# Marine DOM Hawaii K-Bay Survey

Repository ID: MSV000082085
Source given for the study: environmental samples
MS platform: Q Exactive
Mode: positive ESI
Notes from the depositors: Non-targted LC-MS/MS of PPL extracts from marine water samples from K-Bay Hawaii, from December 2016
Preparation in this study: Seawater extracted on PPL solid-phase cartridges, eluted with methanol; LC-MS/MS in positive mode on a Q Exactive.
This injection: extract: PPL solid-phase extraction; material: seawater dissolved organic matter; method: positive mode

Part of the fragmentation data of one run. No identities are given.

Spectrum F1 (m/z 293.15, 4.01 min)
<peaks>
293.1489/999
276.1234/250
262.1069/217
124.0758/207
122.0601/201
248.1278/175
275.1373/142
230.1171/93
234.1123/91
202.1224/75
258.1126/74
159.1164/73
173.0959/71
159.0805/66
276.0875/66
188.1052/63
136.0759/62
187.1122/61
119.0855/61
161.0957/58
220.1327/57
188.0703/56
275.0949/53
247.1416/53
105.0704/51
205.0853/51
145.1016/51
83.0494/51
201.0916/50
248.0918/49
204.1386/49
131.0858/47
187.0758/46
247.0976/46
229.0865/45
165.0914/45
</peaks>

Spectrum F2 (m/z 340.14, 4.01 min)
<peaks>
340.1401/999
323.1140/900
277.1073/802
322.1300/770
305.1019/707
231.1020/649
259.0963/552
305.1387/503
217.0862/479
189.0912/477
173.0963/438
203.1069/429
249.1119/428
323.1521/427
245.0803/418
295.1181/415
187.1120/401
178.0857/399
224.0915/371
175.0751/360
287.0913/348
259.1319/346
149.1177/344
177.0907/342
147.0803/330
277.1432/328
308.1125/317
263.0924/314
235.0966/314
215.1074/303
322.2484/298
101.0598/298
105.0700/293
119.0854/290
163.0759/286
203.0702/283
</peaks>

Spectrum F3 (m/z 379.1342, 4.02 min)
<peaks>
379.1397/999
362.1223/303
361.1299/258
362.1661/227
315.1238/197
347.1230/192
334.1306/188
333.1360/169
343.1199/159
363.1474/157
255.1014/147
344.1151/146
269.1171/141
227.1072/139
213.0918/135
241.1233/129
183.1171/127
157.1010/126
316.1190/124
109.0650/124
271.1330/118
303.1324/117
301.1102/115
135.0804/115
143.0859/113
299.1284/113
215.1069/111
225.1275/111
273.1135/108
95.0493/107
97.0650/104
317.1420/104
201.0913/102
161.0962/101
171.1171/100
173.0965/99
</peaks>

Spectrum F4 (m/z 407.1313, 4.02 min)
<peaks>
407.1334/999
390.1617/227
389.1201/190
390.1200/163
343.1198/154
389.1649/134
372.1465/119
345.1344/110
109.0650/105
361.1321/103
125.0598/102
95.0492/102
135.0802/101
362.1629/100
391.1415/99
371.1517/98
227.1068/98
111.0441/98
241.1221/93
297.1112/92
315.1247/90
157.1012/89
145.0648/87
173.0965/87
343.1584/86
159.0809/85
97.0649/83
237.0913/83
344.1518/82
93.0700/81
239.1063/81
225.1274/79
161.0963/78
153.0546/78
145.1012/76
297.1487/76
</peaks>

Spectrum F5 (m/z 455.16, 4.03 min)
<peaks>
421.1539/999
403.1389/919
375.1462/755
447.3462/607
357.1346/604
269.1181/474
375.1034/466
419.1299/445
95.0493/425
109.0650/415
227.1070/415
439.1623/395
421.1081/391
438.1464/387
385.1286/375
420.1320/366
257.1171/363
343.1185/363
185.0964/362
393.1564/361
271.0969/357
313.1067/351
125.0599/350
175.0756/350
331.1176/339
99.0443/339
225.0916/337
273.1113/334
231.1026/332
225.1272/329
135.0802/326
373.1283/324
149.0600/320
357.0954/320
392.1389/315
285.1115/314
</peaks>

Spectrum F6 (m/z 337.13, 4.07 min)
<peaks>
337.1288/999
319.1228/338
320.1138/335
320.1502/273
321.1440/271
292.1190/226
157.1016/205
291.1253/193
273.1127/187
276.1233/173
203.1063/172
305.1104/165
145.1012/164
231.1004/163
173.0966/161
161.0964/159
306.0971/158
185.0962/158
189.0907/156
159.1171/152
278.1035/152
274.1097/150
227.1069/147
302.1406/143
187.1123/140
124.0761/139
143.0856/138
319.1592/134
147.0808/134
245.1150/132
215.1080/130
159.0801/127
213.0912/125
260.0919/124
246.1142/124
193.0850/120
</peaks>

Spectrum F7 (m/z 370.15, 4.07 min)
<peaks>
370.1491/999
335.1122/825
353.1206/769
307.1175/727
289.1069/586
317.1382/519
261.1122/490
335.1495/439
215.1071/428
201.0917/423
317.1015/419
247.0953/411
289.1433/409
275.0910/396
243.1026/354
173.0962/352
229.0869/326
352.1414/314
353.1601/313
111.0442/308
271.0987/307
159.0800/303
325.1276/301
147.0807/300
203.1068/298
163.0755/292
109.0649/287
189.0911/277
271.1298/277
219.1010/274
245.1169/274
177.0906/271
137.0599/265
191.0701/259
205.0848/255
293.1032/249
</peaks>

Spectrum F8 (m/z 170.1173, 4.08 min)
<peaks>
125.0962/999
107.0856/891
97.1013/868
83.0857/633
170.1176/610
79.0545/406
124.1122/406
135.0805/387
100.1122/348
142.1228/271
153.0911/263
111.0805/262
89.0711/245
93.0700/226
111.0441/217
142.1465/201
81.0701/161
86.0602/111
109.1014/109
152.1071/108
108.0889/101
148.0184/94
126.0996/90
98.1046/88
83.0493/86
88.9527/69
130.0079/69
100.0758/60
97.0650/59
113.1075/57
152.0163/52
97.0079/51
109.0648/49
136.0838/47
91.0541/46
113.0597/45
</peaks>

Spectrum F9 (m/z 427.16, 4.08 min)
<peaks>
427.1569/999
393.1116/670
393.1628/599
347.1471/496
411.1214/458
365.1215/455
347.1146/441
375.1479/441
329.1389/432
375.1024/419
285.1122/369
392.1380/333
257.1163/330
303.1230/330
301.1066/329
301.1429/329
319.1179/328
315.1230/324
229.1225/322
345.1334/320
215.1080/304
357.1337/300
411.1684/296
227.1079/292
231.1010/285
410.1426/284
409.1516/278
329.1010/277
363.1445/274
211.1121/271
271.1329/267
239.1067/260
137.0598/259
331.1178/255
185.0952/253
283.0998/253
</peaks>

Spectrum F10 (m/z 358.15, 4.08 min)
<peaks>
323.1124/999
277.1069/824
295.1163/759
341.1197/747
305.1019/612
263.0902/539
235.0964/509
231.1018/494
249.1112/464
203.1064/437
217.0864/428
109.0649/401
305.1385/398
323.1486/385
189.0911/378
191.1067/376
259.0973/375
277.1429/374
233.1174/366
177.0908/354
281.1013/336
245.0811/335
173.0964/333
121.0649/325
175.0758/320
309.0940/317
203.0703/312
83.0493/309
93.0701/302
145.1015/302
95.0494/301
259.1327/301
147.0803/299
187.1116/299
324.1139/298
163.0756/296
</peaks>

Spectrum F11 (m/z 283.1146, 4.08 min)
<peaks>
283.1158/999
177.0911/360
219.1012/360
266.1014/344
191.1071/304
205.0853/293
265.1046/290
163.0760/278
266.1372/277
107.0858/275
191.0708/254
149.0962/248
159.0808/245
119.0856/244
247.0966/242
133.1015/239
267.1205/239
221.1159/238
237.1104/233
238.1068/228
121.1011/226
121.0648/223
175.1116/222
203.1068/221
249.1114/219
105.0702/210
135.0805/208
220.0995/204
131.0851/198
161.0965/197
173.0964/190
93.0701/180
125.0598/178
124.0757/176
145.1015/173
83.0493/169
</peaks>

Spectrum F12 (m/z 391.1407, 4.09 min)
<peaks>
149.0235/999
294.2423/465
276.2320/424
391.1408/423
150.0268/108
167.0343/98
373.1296/93
374.1224/89
374.1664/63
83.0492/59
339.1069/58
161.0961/56
345.1382/55
109.0649/55
163.0753/54
125.0597/54
119.0858/53
111.0441/52
147.0804/52
205.0865/51
123.0802/50
137.0599/50
138.1277/50
97.0648/48
327.1237/47
155.0702/47
239.1071/47
99.0441/46
153.0549/46
95.0493/46
279.0849/45
149.0966/45
171.1166/44
159.0806/44
328.1178/44
201.0907/43
</peaks>

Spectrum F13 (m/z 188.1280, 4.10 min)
<peaks>
170.1177/999
125.0961/427
107.0856/348
97.1013/303
135.0804/285
142.1228/220
153.0911/206
124.1121/169
171.1210/151
83.0857/138
152.1071/98
79.0545/92
93.0699/68
126.0994/51
108.0888/48
81.0701/36
171.1020/35
109.1012/34
100.1121/33
111.0805/32
136.0838/32
86.0602/32
154.0944/29
98.1045/24
143.1261/22
117.0698/16
100.0757/12
84.0889/12
91.0544/12
83.0494/11
128.1070/10
</peaks>

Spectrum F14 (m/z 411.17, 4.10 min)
<peaks>
411.1715/999
377.1200/769
394.1554/526
331.1172/520
395.1291/445
331.1546/416
303.1223/403
287.1276/396
285.1115/394
393.1643/389
377.1678/386
349.1290/367
359.1527/365
313.1065/362
269.1173/356
376.1425/346
227.1067/343
329.1388/339
273.1125/335
241.1221/325
257.1176/321
375.1478/316
347.1111/311
245.1182/310
315.1222/310
259.0956/308
359.1120/303
201.0916/297
255.1028/296
215.1069/294
213.0925/275
259.1336/267
95.0494/267
301.1076/259
275.1277/258
137.0598/258
</peaks>

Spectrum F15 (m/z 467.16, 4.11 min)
<peaks>
210.1114/999
447.3482/909
433.1533/811
450.1383/655
415.1379/579
405.1582/563
109.0650/542
239.1061/525
451.1625/524
99.0441/514
343.1180/502
450.1844/496
357.1348/488
387.1448/486
369.1328/485
449.1466/484
431.1304/470
211.1120/459
95.0493/452
137.0602/445
449.3127/440
83.0493/436
153.0550/433
299.1277/432
269.1155/431
253.1228/429
97.0651/423
341.1376/420
107.0856/420
111.0443/419
151.0755/415
386.1246/408
119.0855/404
121.0651/397
189.0904/388
167.0707/379
</peaks>

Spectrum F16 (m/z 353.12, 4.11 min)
<peaks>
353.1219/999
336.1457/345
335.1102/288
336.1096/255
215.1067/247
289.1078/231
319.1181/219
307.1176/218
337.1293/204
273.1126/193
201.0914/190
317.1060/181
229.1222/179
231.1020/172
318.1357/171
291.1230/170
173.0962/167
290.1085/167
243.1010/165
317.1392/165
145.1015/163
271.1325/163
290.1397/159
261.1104/158
219.1016/156
308.1504/155
157.1017/153
199.1115/148
276.1234/147
185.0954/146
203.1070/146
189.0912/145
289.1438/140
217.1222/138
335.1517/138
247.0943/135
</peaks>

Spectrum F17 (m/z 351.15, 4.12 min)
<peaks>
351.1453/999
334.1292/474
333.1371/343
320.1122/287
287.1278/284
319.1281/254
305.1409/244
303.1328/215
288.1237/211
274.1071/197
173.0959/196
306.1355/185
316.1194/182
227.1076/178
334.1673/175
245.1153/166
215.1070/166
241.1229/157
315.1234/156
292.1174/153
273.1136/149
189.0909/148
199.1115/148
217.1227/147
83.0493/145
157.1009/143
213.0919/142
159.1166/141
291.1262/141
171.1164/139
187.1107/138
246.1134/136
185.0971/135
203.1061/135
99.0442/133
259.1331/129
</peaks>

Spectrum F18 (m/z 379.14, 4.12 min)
<peaks>
379.1398/999
362.1216/280
361.1310/258
362.1660/222
315.1237/212
333.1354/184
227.1067/160
303.1329/158
334.1279/156
343.1172/148
83.0493/141
363.1488/139
241.1217/135
173.0954/132
287.1282/127
197.0959/126
109.0649/125
317.1418/124
361.1754/124
163.0753/123
273.1126/123
297.1111/123
217.0860/120
269.1173/119
199.1116/119
255.1017/118
201.0904/117
269.1523/115
347.1202/113
157.1011/112
215.1068/112
344.1146/109
229.1224/109
171.0806/109
299.1255/109
213.0914/108
</peaks>

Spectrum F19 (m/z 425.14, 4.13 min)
<peaks>
425.1357/999
391.1407/633
345.1334/469
409.1519/458
373.1283/410
407.1308/360
327.1229/338
363.1447/330
361.1268/280
273.1120/275
343.1182/269
227.1074/269
299.1274/259
408.1753/257
389.1197/236
255.0997/233
287.1273/227
215.1071/222
185.0965/219
347.1150/218
183.1162/210
201.0918/209
83.0494/208
303.1224/204
159.0808/204
231.1016/200
315.1225/198
285.1118/198
297.1120/195
173.0963/192
271.0954/191
243.1009/190
257.1173/190
379.1415/190
229.1223/189
241.0858/187
</peaks>

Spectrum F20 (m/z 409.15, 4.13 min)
<peaks>
409.1488/999
392.1311/377
391.1399/339
393.1593/301
375.1464/283
285.1117/254
345.1344/228
329.1388/225
347.1497/225
299.1278/219
364.1407/216
331.1204/198
327.1234/188
95.0493/179
201.0914/177
373.1264/176
215.1074/175
357.1341/174
227.1075/169
173.0960/166
241.1230/166
346.1315/164
363.1437/159
303.1225/154
239.1067/150
257.1177/148
185.0961/145
245.1175/142
243.1016/141
377.1305/139
225.0911/139
283.1313/137
317.1386/136
332.1156/136
109.0648/135
211.1118/134
</peaks>

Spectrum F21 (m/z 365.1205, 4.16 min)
<peaks>
365.1218/999
348.1460/388
347.1527/224
349.1303/218
347.1089/189
320.1511/175
302.1035/173
215.1069/173
229.1223/171
319.1185/169
301.1437/169
334.1296/167
330.1349/164
301.1102/156
329.1383/152
126.0548/150
333.1436/147
348.1099/147
157.1010/145
241.1225/144
119.0858/142
199.1114/142
231.1014/140
259.1295/140
302.1406/135
213.0926/133
320.1143/132
255.1384/130
213.1270/130
211.1130/122
331.1181/121
161.0959/120
227.1072/120
159.0804/119
171.1166/118
147.0805/117
</peaks>

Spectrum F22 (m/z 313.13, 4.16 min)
<peaks>
282.0968/999
296.1134/831
279.1224/736
297.1326/667
189.0907/552
249.1111/529
236.0912/526
147.0805/478
231.1012/471
161.0960/464
277.1064/434
295.1141/433
175.0756/430
250.1094/429
207.1007/416
251.1270/416
217.0863/404
233.1164/402
203.1065/388
235.0962/385
107.0857/373
268.1188/363
105.0698/360
109.0648/356
119.0855/355
83.0494/349
133.1009/349
173.0960/346
163.0755/341
296.1487/341
261.1119/338
205.1230/326
254.1019/326
264.0868/326
151.0755/322
278.1069/316
</peaks>

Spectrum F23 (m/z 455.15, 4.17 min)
<peaks>
421.1555/999
375.1446/895
403.1388/891
357.1336/841
447.3464/696
439.1645/678
437.1400/636
269.1174/534
329.1383/524
285.1120/516
109.0648/515
438.1350/508
393.1593/503
315.1224/479
393.1102/474
311.1269/443
421.1076/436
95.0493/415
271.1322/402
283.1328/393
213.0911/390
241.1231/387
255.1020/386
185.0960/383
121.0649/381
339.1241/379
201.0914/377
83.0494/363
187.1117/363
159.0806/362
125.0597/361
345.1323/361
287.1266/354
111.0443/354
177.0917/354
419.1327/352
</peaks>

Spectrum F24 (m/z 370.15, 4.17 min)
<peaks>
335.1126/999
353.1213/887
307.1175/807
289.1074/719
335.1494/696
317.1389/539
261.1122/521
275.0916/514
353.1653/459
317.1019/458
289.1428/457
215.1061/446
201.0910/410
247.0957/404
245.1172/382
163.1327/380
229.0866/380
177.0907/378
173.0957/374
271.1313/362
243.1003/354
321.0952/346
189.0912/336
231.1020/335
205.0856/334
219.1003/331
187.1118/326
203.1067/324
229.1222/323
123.0806/322
233.1165/319
293.1034/308
352.1410/307
370.1533/304
121.0650/290
217.0851/286
</peaks>

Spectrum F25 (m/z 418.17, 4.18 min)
<peaks>
383.1351/999
337.1298/778
365.1240/704
109.0649/597
319.1173/586
323.1117/534
305.0986/524
291.1228/520
125.0597/508
231.1017/505
301.1060/493
189.0909/473
147.0798/470
95.0491/467
163.0758/464
175.0755/460
121.0646/447
401.1649/435
153.0547/421
83.0494/407
137.0597/393
173.0958/388
401.1210/377
145.1010/371
187.1114/371
347.1117/367
159.0806/359
227.1067/358
123.0804/356
245.0809/350
145.0653/343
287.0920/341
86.0966/333
133.1012/333
373.1306/331
355.1447/326
</peaks>

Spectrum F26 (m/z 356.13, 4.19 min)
<peaks>
321.1331/999
163.1329/952
275.1275/708
339.1447/705
293.1021/646
321.0961/608
293.1385/569
303.1219/558
339.1039/492
338.1243/478
87.0443/474
247.0961/466
275.0916/459
89.0599/450
257.1172/449
189.0910/430
201.0903/407
107.0703/406
261.1129/403
173.0958/399
229.1223/395
215.1076/391
109.0647/390
243.1016/389
175.0751/377
279.1228/374
159.1172/371
161.0968/366
159.0804/363
229.0867/350
233.0798/340
311.1101/337
187.1124/336
203.1062/335
111.0441/331
247.1332/321
</peaks>

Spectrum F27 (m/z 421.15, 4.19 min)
<peaks>
421.1522/999
403.1400/245
404.1303/180
358.1308/141
404.1790/134
125.0599/127
111.0441/124
83.0494/119
357.1348/118
95.0492/116
376.1426/116
105.0701/113
405.1589/112
359.1508/109
389.1312/108
375.1473/107
387.1427/102
173.0959/98
109.0648/97
161.0597/97
227.1060/92
135.0804/91
175.0759/91
255.1013/88
161.0963/87
269.1174/85
139.0755/85
197.0959/85
153.0547/85
311.1278/85
343.1219/84
93.0702/84
386.1243/84
187.0754/83
315.1234/82
113.0598/81
</peaks>

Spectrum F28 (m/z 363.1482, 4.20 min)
<peaks>
363.1475/999
346.1320/358
345.1408/332
299.1290/245
271.1345/186
159.0811/144
346.1682/143
93.0700/139
318.1378/136
163.0761/136
111.0444/134
125.0601/134
171.1176/132
197.0966/130
109.0652/130
131.0859/128
95.0494/128
229.1232/124
317.1452/123
215.1082/121
149.0237/119
97.0651/117
253.1234/117
135.0809/117
119.0861/116
332.1161/116
239.1073/115
191.0711/115
227.1080/115
225.1291/114
211.1131/110
311.1143/110
187.1130/106
169.1014/106
331.1273/106
199.1131/105
</peaks>

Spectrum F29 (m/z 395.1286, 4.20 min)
<peaks>
395.1324/999
361.1286/373
379.1392/355
378.1599/300
377.1182/269
331.1183/252
315.1228/231
333.1336/226
215.1068/219
349.1283/201
313.1432/198
377.1699/192
271.0947/190
378.1131/187
285.1121/183
359.1123/178
211.1124/175
241.1233/166
287.1271/164
95.0492/157
227.1079/156
271.1301/153
299.1275/151
359.1486/150
229.1215/149
197.0963/147
269.1167/145
257.1173/144
332.1159/143
317.1393/140
255.1014/139
243.1018/139
360.1506/138
183.1168/138
331.1539/137
313.1067/135
</peaks>

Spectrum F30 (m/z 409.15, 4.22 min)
<peaks>
409.1491/999
391.1402/376
392.1303/373
393.1607/288
345.1339/259
329.1377/230
375.1428/214
373.1287/203
346.1334/203
331.1183/197
347.1514/196
327.1229/187
285.1121/185
299.1271/181
363.1446/179
392.1757/174
215.1073/171
374.1243/166
157.1006/165
393.1077/162
211.1128/155
287.1303/154
173.0959/154
364.1369/153
239.1067/152
227.1070/152
137.0596/150
147.0806/149
199.1119/148
257.1172/147
375.1049/147
119.0858/147
243.1013/143
301.1432/141
155.0704/140
311.1252/139
</peaks>

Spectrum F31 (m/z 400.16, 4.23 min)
<peaks>
365.1230/999
319.1175/850
347.1116/785
383.1294/765
337.1279/599
365.1636/562
305.1022/553
301.1062/519
400.1568/511
273.1122/492
319.1545/456
301.1427/446
347.1497/445
231.1017/425
189.0909/421
109.0648/418
215.1060/410
203.1074/410
259.0970/388
287.0909/383
95.0492/357
277.1069/352
366.1250/346
329.1376/344
291.1224/343
147.0810/340
323.1108/337
201.0908/328
245.1153/326
241.0862/326
191.0699/317
145.1010/314
173.0960/309
217.1216/304
175.0756/301
257.1165/286
</peaks>

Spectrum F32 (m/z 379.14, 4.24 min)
<peaks>
379.1385/999
303.1328/272
362.1206/227
361.1285/209
333.1355/208
362.1641/208
363.1477/191
274.1078/176
348.1074/174
227.1072/160
315.1229/151
255.1005/150
287.1277/143
316.1194/139
345.1305/121
297.1120/120
95.0490/120
185.0960/120
173.0957/119
241.1232/116
271.1326/116
347.1196/111
269.1175/110
335.1581/110
109.0648/109
361.1702/107
157.1011/107
344.1512/107
171.1169/106
215.1069/105
211.1117/104
273.1123/103
111.0441/101
187.1120/101
301.1093/99
159.0802/99
</peaks>

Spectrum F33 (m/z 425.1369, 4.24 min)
<peaks>
425.1349/999
391.1392/715
373.1281/419
345.1336/390
363.1450/377
407.1312/345
409.1517/337
408.1756/325
361.1298/269
299.1278/267
343.1187/254
255.1381/244
389.1205/241
227.1077/234
257.1167/225
285.1115/209
327.1219/209
109.0649/208
215.1070/205
362.1211/203
317.1386/202
273.1127/202
201.0904/200
390.1134/199
287.1276/197
283.1320/195
183.1168/195
213.0910/194
301.1063/192
231.1017/188
271.0959/188
241.1226/187
349.1317/186
379.1405/184
199.1119/183
315.1217/182
</peaks>

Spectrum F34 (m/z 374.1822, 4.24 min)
<peaks>
339.1072/999
339.1420/755
311.1108/746
293.1018/698
215.1256/689
109.0647/576
321.1308/549
279.0861/536
293.1371/525
321.0961/524
303.1225/503
357.1462/489
205.0856/477
275.1271/471
147.0802/451
163.0753/448
121.0651/448
95.0491/447
189.0903/441
191.1059/441
187.1115/435
86.0965/420
329.1393/410
161.0960/407
119.0855/405
193.0861/403
159.0803/400
111.0439/397
100.0756/388
83.0492/387
173.0960/387
167.0701/385
214.1434/379
191.0701/376
175.0750/376
135.0800/373
</peaks>

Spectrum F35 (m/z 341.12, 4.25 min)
<peaks>
341.1208/999
307.1170/585
163.1329/569
325.1282/426
279.1224/359
261.1116/357
324.1457/341
277.1068/301
323.1129/273
189.0911/273
173.0962/268
107.0703/245
310.1273/235
289.1072/235
217.0863/234
231.1015/228
305.1018/217
201.0908/216
233.1171/215
249.1118/209
177.0907/209
235.0960/208
215.1066/206
89.0598/203
163.0751/201
147.0808/200
217.1217/199
245.1171/197
295.1176/196
161.0957/193
263.0900/192
191.1062/191
292.1187/190
324.1082/190
247.0962/189
119.0853/186
</peaks>

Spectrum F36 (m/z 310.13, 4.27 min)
<peaks>
310.1283/999
292.1180/860
293.0996/636
293.1432/598
247.0948/586
248.1279/580
275.1264/537
265.1039/514
173.0965/496
121.0650/471
201.0905/465
191.1065/463
161.0962/455
205.0851/451
177.0908/430
187.0755/427
219.1014/418
159.0808/406
233.0797/401
233.1162/400
229.1224/394
275.0918/393
119.0855/379
294.1341/372
247.1314/367
95.0494/353
147.1170/353
203.1071/347
264.1237/343
131.0857/338
246.1114/335
157.1017/330
185.1150/327
145.1013/323
133.1011/321
147.0807/320
</peaks>

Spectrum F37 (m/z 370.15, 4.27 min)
<peaks>
353.1205/999
335.1129/945
335.1496/840
307.1178/785
289.1075/780
289.1440/597
353.1609/550
317.1389/522
215.1073/515
243.1018/494
261.1126/486
275.0920/472
247.0956/431
201.0910/414
173.0958/406
293.1029/397
317.1024/394
352.1407/371
229.0871/367
189.0904/367
217.1219/363
175.0757/359
275.1235/341
163.0753/340
191.1066/335
187.1115/330
370.1513/328
219.1003/324
243.1375/324
229.1224/322
203.1072/320
271.1304/320
279.1232/320
159.0808/318
147.0805/314
307.1548/314
</peaks>

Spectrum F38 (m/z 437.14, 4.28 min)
<peaks>
437.1369/999
403.1387/250
421.1519/234
419.1360/229
420.1758/229
375.1416/201
373.1267/201
402.1585/148
95.0492/145
355.1179/144
419.1781/141
137.0599/140
345.1334/140
83.0492/140
101.0595/137
327.1231/133
361.1331/130
241.1223/129
357.1344/128
107.0857/127
185.0961/126
313.1053/125
135.0803/124
297.1117/124
401.1611/124
283.1322/121
123.0802/119
157.1014/117
225.1279/116
385.1281/116
147.0800/116
374.1633/115
163.0756/115
313.1431/114
341.1031/114
161.0963/113
</peaks>

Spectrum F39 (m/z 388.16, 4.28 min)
<peaks>
353.1234/999
335.1122/649
307.1170/635
325.1286/563
275.0919/508
293.1021/507
87.0443/433
289.1071/424
201.0907/412
205.0859/401
335.1490/391
247.0947/376
109.0646/365
95.0491/363
339.1063/353
261.1110/346
229.0864/345
371.1197/345
189.0907/340
163.0756/336
147.0805/327
215.1072/325
219.1012/323
345.1413/312
173.0962/311
135.0804/305
289.1436/305
125.0597/303
354.1258/301
203.1068/299
231.1021/293
279.1231/293
317.1389/290
93.0700/288
321.0976/287
311.1141/284
</peaks>

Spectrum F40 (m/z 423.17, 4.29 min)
<peaks>
423.1714/999
405.1606/260
407.1291/217
406.1488/213
389.1180/201
405.1083/190
361.1276/186
299.1273/182
253.1226/174
360.1512/160
343.1194/153
343.1540/152
378.1583/149
315.1228/149
387.1450/145
269.1169/143
83.0493/141
285.1112/136
359.1505/135
189.0914/130
211.1118/128
341.1392/127
295.1313/127
121.0649/126
391.1442/124
95.0492/124
225.1279/119
109.0649/119
359.1130/119
199.1120/118
255.1020/116
257.1172/116
227.1066/116
317.1018/115
239.1071/114
229.0859/114
</peaks>
